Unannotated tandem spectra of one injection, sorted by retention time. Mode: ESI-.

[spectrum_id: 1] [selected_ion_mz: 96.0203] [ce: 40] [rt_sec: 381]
mass/charge | Int. (%)
96.0205 | 100.0
78.9591 | 20.8
69.3578 | 2.2
63.0452 | 2.1
55.2376 | 1.9

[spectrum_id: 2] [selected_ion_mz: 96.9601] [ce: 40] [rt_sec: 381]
mass/charge | Int. (%)
96.9603 | 20.5
78.9591 | 100.0

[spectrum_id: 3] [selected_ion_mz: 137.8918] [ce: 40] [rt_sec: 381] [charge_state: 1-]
mass/charge | Int. (%)
137.8918 | 100.0
103.7430 | 2.3
100.9256 | 4.4
93.4435 | 2.0
79.5068 | 2.0
68.3883 | 2.3
52.1450 | 2.0

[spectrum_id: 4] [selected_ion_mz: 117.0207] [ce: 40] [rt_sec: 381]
mass/charge | Int. (%)
117.0207 | 11.1
99.9259 | 100.0

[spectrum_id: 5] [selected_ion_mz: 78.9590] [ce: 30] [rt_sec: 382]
mass/charge | Int. (%)
79.0175 | 1.2
78.9590 | 100.0
78.9189 | 3.8

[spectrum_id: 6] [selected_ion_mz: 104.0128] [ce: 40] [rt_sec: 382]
mass/charge | Int. (%)
104.0129 | 100.0
74.0246 | 6.6
63.5238 | 5.8

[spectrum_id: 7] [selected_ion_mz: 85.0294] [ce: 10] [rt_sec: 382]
mass/charge | Int. (%)
85.0298 | 10.3
85.0044 | 100.0
84.9908 | 59.3
84.9513 | 24.0

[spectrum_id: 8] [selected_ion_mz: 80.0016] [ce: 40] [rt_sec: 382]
mass/charge | Int. (%)
80.0016 | 100.0
70.4735 | 2.7
68.8908 | 2.1
50.0783 | 2.3

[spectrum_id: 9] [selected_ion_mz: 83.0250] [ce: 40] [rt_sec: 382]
mass/charge | Int. (%)
83.0252 | 100.0
68.0018 | 8.6
66.9596 | 6.6

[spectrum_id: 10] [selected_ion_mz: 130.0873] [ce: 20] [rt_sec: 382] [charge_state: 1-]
mass/charge | Int. (%)
130.0875 | 100.0
55.9637 | 1.4

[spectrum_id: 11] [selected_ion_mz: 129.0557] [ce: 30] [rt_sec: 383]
mass/charge | Int. (%)
129.0559 | 100.0
112.8299 | 49.4

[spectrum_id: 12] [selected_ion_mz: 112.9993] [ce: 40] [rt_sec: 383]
mass/charge | Int. (%)
112.9992 | 52.2
68.9959 | 100.0
54.9820 | 8.2

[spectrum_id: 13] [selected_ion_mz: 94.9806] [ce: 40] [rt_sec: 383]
mass/charge | Int. (%)
94.9808 | 89.4
76.9702 | 100.0

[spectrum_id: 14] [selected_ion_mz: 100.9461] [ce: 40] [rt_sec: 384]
mass/charge | Int. (%)
100.9462 | 100.0
73.0301 | 5.3
69.9314 | 4.1
50.9107 | 4.5

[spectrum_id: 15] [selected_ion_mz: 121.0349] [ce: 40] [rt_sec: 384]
mass/charge | Int. (%)
121.0360 | 100.0
94.0241 | 31.6
94.0178 | 19.1
93.0209 | 17.0
68.9423 | 12.7
66.0099 | 16.8
65.0143 | 19.5

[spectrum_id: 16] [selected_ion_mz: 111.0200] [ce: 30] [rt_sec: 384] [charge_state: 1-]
mass/charge | Int. (%)
111.0301 | 26.7
111.0203 | 100.0
111.0103 | 26.9
111.0005 | 15.1

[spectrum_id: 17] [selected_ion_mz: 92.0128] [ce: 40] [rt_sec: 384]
mass/charge | Int. (%)
66.0099 | 100.0
65.0147 | 67.7
58.9376 | 22.0

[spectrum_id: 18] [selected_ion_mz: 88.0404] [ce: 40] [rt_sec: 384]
mass/charge | Int. (%)
88.0405 | 100.0
68.6592 | 6.8
56.3364 | 6.1

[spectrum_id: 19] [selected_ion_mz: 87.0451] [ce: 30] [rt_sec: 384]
mass/charge | Int. (%)
87.0453 | 100.0
66.7099 | 37.5

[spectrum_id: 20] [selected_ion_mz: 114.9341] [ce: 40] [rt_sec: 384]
mass/charge | Int. (%)
114.9342 | 100.0
99.9259 | 1.5
97.9314 | 23.1
84.9389 | 0.9
71.0140 | 1.7

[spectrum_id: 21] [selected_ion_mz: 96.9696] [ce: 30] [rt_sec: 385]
mass/charge | Int. (%)
96.9697 | 68.4
78.9591 | 100.0

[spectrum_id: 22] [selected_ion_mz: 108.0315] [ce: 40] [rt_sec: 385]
mass/charge | Int. (%)
108.0315 | 88.2
87.1022 | 16.6
66.0098 | 100.0

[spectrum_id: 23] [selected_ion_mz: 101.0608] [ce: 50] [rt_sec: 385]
mass/charge | Int. (%)
101.0609 | 100.0
73.0298 | 9.8

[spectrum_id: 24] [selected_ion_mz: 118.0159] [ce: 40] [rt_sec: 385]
mass/charge | Int. (%)
118.0160 | 31.9
100.9260 | 100.0
90.0099 | 9.6

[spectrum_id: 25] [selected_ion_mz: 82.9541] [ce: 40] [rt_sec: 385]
mass/charge | Int. (%)
82.9543 | 100.0
54.7711 | 4.7

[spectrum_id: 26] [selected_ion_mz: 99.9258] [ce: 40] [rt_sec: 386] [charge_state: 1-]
mass/charge | Int. (%)
99.9258 | 100.0
72.9586 | 1.6
62.5485 | 1.6

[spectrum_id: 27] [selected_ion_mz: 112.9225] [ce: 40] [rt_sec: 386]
mass/charge | Int. (%)
112.9232 | 22.1
92.1070 | 7.0
68.9960 | 100.0
52.9066 | 8.2

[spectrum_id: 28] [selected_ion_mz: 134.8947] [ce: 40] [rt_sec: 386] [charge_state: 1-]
mass/charge | Int. (%)
134.8949 | 100.0
99.9259 | 4.4
66.0099 | 0.7

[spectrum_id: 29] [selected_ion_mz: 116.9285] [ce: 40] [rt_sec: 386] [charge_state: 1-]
mass/charge | Int. (%)
100.9260 | 100.0
90.0098 | 10.7

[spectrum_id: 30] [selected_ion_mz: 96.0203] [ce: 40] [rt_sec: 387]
mass/charge | Int. (%)
96.0204 | 100.0
78.9589 | 16.9
59.0273 | 2.0

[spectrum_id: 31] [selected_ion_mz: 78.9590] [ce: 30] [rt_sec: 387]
mass/charge | Int. (%)
79.0180 | 1.2
78.9591 | 100.0
78.9191 | 6.9

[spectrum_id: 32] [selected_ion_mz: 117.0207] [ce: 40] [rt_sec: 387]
mass/charge | Int. (%)
117.0205 | 9.0
99.9258 | 100.0

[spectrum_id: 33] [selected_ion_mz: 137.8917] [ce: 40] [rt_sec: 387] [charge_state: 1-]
mass/charge | Int. (%)
137.8918 | 100.0
100.9260 | 5.4
83.0876 | 2.3

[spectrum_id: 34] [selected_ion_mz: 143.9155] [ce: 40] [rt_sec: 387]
mass/charge | Int. (%)
143.9158 | 13.8
117.0207 | 9.6
99.9259 | 100.0
90.0097 | 4.7
61.9884 | 22.9

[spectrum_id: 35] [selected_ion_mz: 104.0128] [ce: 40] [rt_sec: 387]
mass/charge | Int. (%)
104.0127 | 100.0
98.9513 | 6.7
74.0252 | 6.2
59.7802 | 5.9
58.4942 | 5.7

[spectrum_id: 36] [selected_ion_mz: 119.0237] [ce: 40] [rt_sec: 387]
mass/charge | Int. (%)
101.9239 | 100.0
99.9260 | 6.0
97.9418 | 4.7
94.9811 | 14.9
93.0210 | 19.3
92.0131 | 10.3
76.9702 | 47.5
66.0098 | 62.6

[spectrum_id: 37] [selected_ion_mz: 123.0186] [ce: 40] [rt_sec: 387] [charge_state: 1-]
mass/charge | Int. (%)
123.0190 | 100.0
95.0359 | 14.0

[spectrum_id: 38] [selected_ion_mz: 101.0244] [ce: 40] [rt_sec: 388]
mass/charge | Int. (%)
101.0250 | 100.0
73.0295 | 85.0

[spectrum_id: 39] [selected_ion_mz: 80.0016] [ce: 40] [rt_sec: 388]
mass/charge | Int. (%)
80.0017 | 100.0
55.3560 | 2.3

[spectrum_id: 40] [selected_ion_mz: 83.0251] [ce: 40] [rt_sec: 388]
mass/charge | Int. (%)
83.0251 | 100.0
74.0838 | 6.3
66.4842 | 5.9

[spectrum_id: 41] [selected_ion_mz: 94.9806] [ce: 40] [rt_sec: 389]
mass/charge | Int. (%)
94.9807 | 93.4
86.0675 | 9.1
76.9701 | 100.0
54.9204 | 8.3

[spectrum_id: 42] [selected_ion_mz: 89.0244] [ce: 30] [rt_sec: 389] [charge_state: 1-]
mass/charge | Int. (%)
89.0245 | 100.0
60.9932 | 4.0

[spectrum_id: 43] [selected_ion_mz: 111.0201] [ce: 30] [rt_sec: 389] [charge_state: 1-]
mass/charge | Int. (%)
111.0305 | 22.2
111.0203 | 100.0
111.0102 | 16.0
111.0003 | 20.6

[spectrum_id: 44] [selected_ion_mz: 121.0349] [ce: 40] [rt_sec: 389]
mass/charge | Int. (%)
121.0362 | 100.0
94.0241 | 28.9
66.0100 | 12.6
65.0146 | 16.9

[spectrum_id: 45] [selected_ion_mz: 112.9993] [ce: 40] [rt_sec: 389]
mass/charge | Int. (%)
112.9992 | 49.2
68.9958 | 100.0

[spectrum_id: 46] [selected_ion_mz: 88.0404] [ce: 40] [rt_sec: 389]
mass/charge | Int. (%)
88.0404 | 100.0
80.5673 | 6.7
70.2640 | 7.1

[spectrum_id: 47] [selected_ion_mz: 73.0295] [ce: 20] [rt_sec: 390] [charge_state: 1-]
mass/charge | Int. (%)
55.8864 | 100.0

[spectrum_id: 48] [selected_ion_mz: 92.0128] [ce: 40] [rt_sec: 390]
mass/charge | Int. (%)
76.9730 | 24.3
66.0100 | 100.0
65.0147 | 67.6

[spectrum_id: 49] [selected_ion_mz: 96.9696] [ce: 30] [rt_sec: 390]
mass/charge | Int. (%)
96.9697 | 65.8
78.9592 | 100.0

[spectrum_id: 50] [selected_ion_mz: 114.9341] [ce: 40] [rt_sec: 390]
mass/charge | Int. (%)
114.9342 | 100.0
99.9260 | 1.5
97.9314 | 20.5
71.0139 | 1.7

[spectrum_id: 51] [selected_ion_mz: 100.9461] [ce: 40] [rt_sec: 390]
mass/charge | Int. (%)
100.9462 | 100.0
73.0293 | 4.8

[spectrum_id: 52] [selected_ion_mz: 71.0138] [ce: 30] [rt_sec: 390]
mass/charge | Int. (%)
71.0141 | 100.0
69.3780 | 31.1

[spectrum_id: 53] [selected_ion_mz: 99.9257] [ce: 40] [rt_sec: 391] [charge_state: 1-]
mass/charge | Int. (%)
99.9258 | 100.0
86.9649 | 2.1

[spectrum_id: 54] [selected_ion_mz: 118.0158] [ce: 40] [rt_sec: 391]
mass/charge | Int. (%)
118.0158 | 29.7
100.9259 | 100.0
90.0097 | 10.7
66.0096 | 3.1

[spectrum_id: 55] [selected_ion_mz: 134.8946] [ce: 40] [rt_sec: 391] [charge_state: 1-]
mass/charge | Int. (%)
134.8948 | 100.0
99.9259 | 4.0
66.0098 | 0.6

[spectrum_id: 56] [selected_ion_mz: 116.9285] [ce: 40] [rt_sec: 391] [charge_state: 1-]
mass/charge | Int. (%)
100.9260 | 100.0
90.0099 | 8.9

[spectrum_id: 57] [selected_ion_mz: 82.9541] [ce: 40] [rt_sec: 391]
mass/charge | Int. (%)
82.9542 | 100.0
68.0018 | 6.2

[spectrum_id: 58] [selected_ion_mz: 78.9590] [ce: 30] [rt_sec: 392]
mass/charge | Int. (%)
78.9591 | 100.0
70.0251 | 1.0

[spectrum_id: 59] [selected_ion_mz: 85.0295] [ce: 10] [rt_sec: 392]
mass/charge | Int. (%)
85.0295 | 11.8
85.0043 | 100.0
84.9906 | 43.6
84.9512 | 16.4

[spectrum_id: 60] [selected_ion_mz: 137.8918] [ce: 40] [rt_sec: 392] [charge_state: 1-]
mass/charge | Int. (%)
137.8921 | 100.0
100.9262 | 4.9
66.0100 | 2.0
64.0361 | 2.0

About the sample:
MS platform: Thermo Orbitrap Exploris 120
Run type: pooled QC
Sample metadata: chromatography: HILIC; Atlantis Premier BEH Z-HILIC Column (2.1 × 100 mm, 1.7 μm); material: Colon
Dataset: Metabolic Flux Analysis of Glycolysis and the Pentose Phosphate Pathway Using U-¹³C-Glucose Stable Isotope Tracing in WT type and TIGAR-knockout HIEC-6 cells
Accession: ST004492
